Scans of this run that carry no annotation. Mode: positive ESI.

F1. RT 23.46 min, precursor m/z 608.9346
strong (>30%): 112.0484 136.0598 146.0350 152.0520 340.8751 457.2015 473.7141 505.9239 510.6769 516.3526 524.6358 536.0159 576.9003
medium (5-30%): 97.0268 146.0640 207.1360 263.0205 322.9146 386.3834 421.0190 482.9648 487.6530 498.3136 516.4230 520.6556 572.6761 576.9575 576.9885

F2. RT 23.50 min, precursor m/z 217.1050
strong (>30%): 67.0530 76.9263 83.0486 92.9672 113.9048 115.0047 117.9567 117.9695 118.9210 126.9723 136.8679 136.9279 138.9102 155.0710 158.9178 172.8596 178.9096
medium (5-30%): 60.0431 76.9496 84.9604 92.9952 112.9904 155.0880 158.0436 172.8843 205.1604 215.0816
weak (<5%): 113.0611

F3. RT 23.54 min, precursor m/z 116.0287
strong (>30%): 60.9854 70.0649 71.9292 72.9369 72.9877 75.0023 102.9244
medium (5-30%): 72.0727 74.9307 86.0160 86.0513
weak (<5%): 61.0157 71.9725 73.0261 73.0360 75.0285

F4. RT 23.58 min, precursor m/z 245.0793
strong (>30%): 70.0652 84.9588 113.0257 147.9091 148.0591 183.8914 208.9248 215.0862 228.9246
medium (5-30%): 70.1019 84.9858 85.0052 113.0610 198.9302 199.1149 215.7642 227.8863 228.9918 229.8931
weak (<5%): 147.9538 183.9240 208.9651 215.1452 215.7834

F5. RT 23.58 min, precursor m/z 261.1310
strong (>30%): 84.9589 96.9606 118.8613 136.0606 151.9190
medium (5-30%): 128.8686 138.0987 149.9242 176.0523 201.8867 213.8874 214.8319 217.8276 220.9254 221.8609 232.8670 261.1294
weak (<5%): 96.9852 118.8992 136.1390 151.8898 155.8369 157.9629 187.1839 214.8703 217.8570 220.9663 222.2395

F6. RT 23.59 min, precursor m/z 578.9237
strong (>30%): 119.0348 136.0588 220.0795 231.0714 248.0750 405.7631 425.8570 448.8799 459.7050 492.6534 509.7203 521.9928
medium (5-30%): 400.9759 442.6851 448.1335 458.8168 484.4159 484.4429 485.5594 497.7800 497.8027 497.8669 505.1749 511.1968 517.6835 522.0539 522.1013 557.8621

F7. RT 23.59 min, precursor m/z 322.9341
strong (>30%): 68.0261 129.0516 201.8893 242.7978 249.8701 252.8237 255.2992 266.8761
medium (5-30%): 129.1001 177.0676 235.8550 308.1687 317.0832
weak (<5%): 68.0603 242.8899

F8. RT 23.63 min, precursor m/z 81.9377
strong (>30%): 79.9415 81.9365
medium (5-30%): 79.9660
weak (<5%): 79.9911

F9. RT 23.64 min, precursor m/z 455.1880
strong (>30%): 81.0331 357.2665 373.7875 398.7245 423.2177 455.1899
medium (5-30%): 81.0618 84.9579 344.7741 371.7665 395.6878 396.7831 404.7314 439.7620
weak (<5%): 404.7747 423.2731

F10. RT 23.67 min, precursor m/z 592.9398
strong (>30%): 97.9669 164.0203 480.9405 512.0224 542.9088 560.9138 561.9248
medium (5-30%): 158.1013 179.2175 248.0793 351.2363 363.8600 378.2163 424.8062 448.9438 456.7626 463.8847 464.4030 502.4873 504.1013 509.8518 509.9870 515.6702 521.2722 531.0054 548.6575 561.2693 576.9016

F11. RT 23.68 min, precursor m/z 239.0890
strong (>30%): 87.9551 117.8611 136.0585 140.8695 166.0819 168.9643 172.8622 188.9077
medium (5-30%): 85.0268 96.9586 107.9679 117.9051 153.9077 154.0865 167.9305 170.0562 173.9698 188.9349 200.8533 220.9253 236.8013
weak (<5%): 157.8645 169.0133

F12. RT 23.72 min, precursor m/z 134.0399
strong (>30%): 60.9867 64.9275 80.9656 84.9579 88.0753 98.9606
medium (5-30%): 61.0147 74.9996 76.9963 80.9897 84.9828 88.0994 93.0860 94.0594
weak (<5%): 64.9514 64.9626

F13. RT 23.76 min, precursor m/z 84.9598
strong (>30%): 80.9415 84.9612
medium (5-30%): 79.9408 80.9555 80.9781
weak (<5%): 80.9928

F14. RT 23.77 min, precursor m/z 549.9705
strong (>30%): 136.0605 137.0615 228.1818 473.6935
medium (5-30%): 192.0502 222.9722 237.8092 341.8996 389.2306 451.9868 458.1897 470.7474 473.7506 503.9142 532.9203
weak (<5%): 136.1160 192.0830 228.2676 298.9084 367.1690 459.0372

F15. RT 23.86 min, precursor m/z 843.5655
strong (>30%): 183.0282 451.6701 775.5105 780.5606 782.5191 782.5715 797.5554
medium (5-30%): 86.9602 102.0809 400.8571 490.2064 500.7104 521.5660 735.7812 777.4042 780.6865 782.6807 785.0081 800.6330 804.3879
weak (<5%): 301.1924

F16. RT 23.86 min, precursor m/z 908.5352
strong (>30%): 136.0603 234.0422 391.0602 837.5424 862.5750 865.1963 873.4453 879.2878 898.6078
medium (5-30%): 123.9118 200.2567 421.8061 438.1622 490.2085 566.5075 679.0692 799.5701 799.8260 879.3321 879.4201

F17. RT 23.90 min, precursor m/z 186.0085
strong (>30%): 96.9613
medium (5-30%): 72.9345 85.9435 86.9411 97.9641 99.9603 100.9566
weak (<5%): 73.9427 84.0800 84.9559 97.0025 97.1066 100.9308 101.9675

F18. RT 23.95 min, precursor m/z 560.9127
strong (>30%): 71.0125 97.0274 112.8841 231.8907 314.0454 428.8754 433.2700 450.7367 469.7233 485.7293 544.6262
medium (5-30%): 71.0425 97.0517 152.0457 177.0600 196.1290 220.0054 224.1021 356.1280 431.2023 481.8880 485.8319 486.4009 507.1670 513.7010 534.7312 544.4940
weak (<5%): 231.9395

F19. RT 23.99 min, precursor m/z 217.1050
strong (>30%): 116.0700 128.8722 128.9622 136.9333 198.9315 199.2042
medium (5-30%): 101.8946 111.8909 113.9061 136.9752 162.8426 204.8319
weak (<5%): 137.0492 137.0783 198.9895 211.7504

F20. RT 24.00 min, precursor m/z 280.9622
strong (>30%): 94.9757 101.9753 136.0603 149.8646 164.0537 169.0055 188.9175 191.9235 193.0419 213.8877 224.8939 232.8693
medium (5-30%): 148.0596 159.0264 164.0910 214.8550 224.9194 267.0887
weak (<5%): 136.1195 136.9175 149.9325 169.0687 213.9533

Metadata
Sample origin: Homo sapiens
MS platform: 6540 Q-TOF LC/MS
Treatment: IL-12/IL-18 cytokines
Time: 16 h
Material: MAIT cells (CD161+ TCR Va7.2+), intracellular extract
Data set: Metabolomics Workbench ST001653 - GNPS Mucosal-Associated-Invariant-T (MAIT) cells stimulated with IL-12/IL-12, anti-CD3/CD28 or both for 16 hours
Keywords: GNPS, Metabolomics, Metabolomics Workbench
